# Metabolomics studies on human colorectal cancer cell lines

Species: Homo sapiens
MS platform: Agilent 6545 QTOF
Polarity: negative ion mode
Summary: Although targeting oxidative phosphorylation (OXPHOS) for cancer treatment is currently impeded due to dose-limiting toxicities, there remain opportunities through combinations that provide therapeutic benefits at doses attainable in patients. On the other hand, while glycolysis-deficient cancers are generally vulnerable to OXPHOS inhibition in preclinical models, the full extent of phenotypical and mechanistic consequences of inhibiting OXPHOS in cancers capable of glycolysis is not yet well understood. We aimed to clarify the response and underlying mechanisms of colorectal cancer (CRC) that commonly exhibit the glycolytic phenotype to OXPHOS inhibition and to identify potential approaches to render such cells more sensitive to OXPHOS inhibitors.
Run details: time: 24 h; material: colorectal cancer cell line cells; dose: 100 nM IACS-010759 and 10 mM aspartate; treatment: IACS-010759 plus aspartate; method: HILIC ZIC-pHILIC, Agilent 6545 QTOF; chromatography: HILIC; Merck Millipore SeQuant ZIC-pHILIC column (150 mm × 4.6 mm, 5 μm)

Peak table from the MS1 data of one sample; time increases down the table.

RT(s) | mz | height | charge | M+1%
1182 | 282.053 | 2.8e3 | - | -
1182 | 204.056 | 2.3e3 | - | -
1183 | 222.014 | 2.4e3 | - | -
1183 | 240.024 | 2.2e3 | - | -
1183 | 79.019 | 2.0e3 | - | -
1183 | 129.019 | 3.4e3 | - | -
1183 | 100.013 | 2.0e3 | - | -
1184 | 215.032 | 6.1e3 | - | -
1184 | 113.025 | 5.7e3 | - | -
1184 | 83.014 | 2.8e3 | - | -
1184 | 113.037 | 2.8e3 | - | -
1184 | 361.145 | 2.6e3 | - | -
1184 | 111.008 | 2.2e3 | - | -
1185 | 344.978 | 3.0e3 | - | -
1185 | 143.035 | 3.0e3 | - | -
1186 | 257.029 | 3.5e3 | - | -
1187 | 257.004 | 4.2e3 | - | -
1187 | 126.028 | 2.1e3 | - | -
1187 | 217.011 | 3.7e3 | - | -
1187 | 217.030 | 3.2e3 | - | -
1187 | 182.064 | 2.5e3 | - | -
1188 | 73.030 | 4.4e3 | - | -
1189 | 174.971 | 3.1e3 | - | -
1189 | 322.975 | 2.7e3 | - | -
1189 | 174.955 | 5.5e3 | - | -
1190 | 242.051 | 4.2e3 | - | -
1191 | 560.897 | 4.4e3 | - | -
1191 | 116.961 | 2.3e3 | - | -
1192 | 306.097 | 2.5e3 | - | -
1193 | 120.053 | 4.5e3 | - | -
1193 | 244.905 | 2.6e3 | - | -
1193 | 310.900 | 2.2e3 | - | -
1193 | 242.071 | 2.2e3 | - | -
1193 | 242.980 | 2.0e3 | - | -
1195 | 173.973 | 5.2e3 | - | -
1195 | 204.913 | 4.9e3 | - | -
1195 | 204.930 | 2.8e3 | - | -
1197 | 174.958 | 7.1e3 | 1 | 13
1197 | 111.006 | 2.0e3 | - | -
1197 | 326.850 | 3.1e3 | - | -
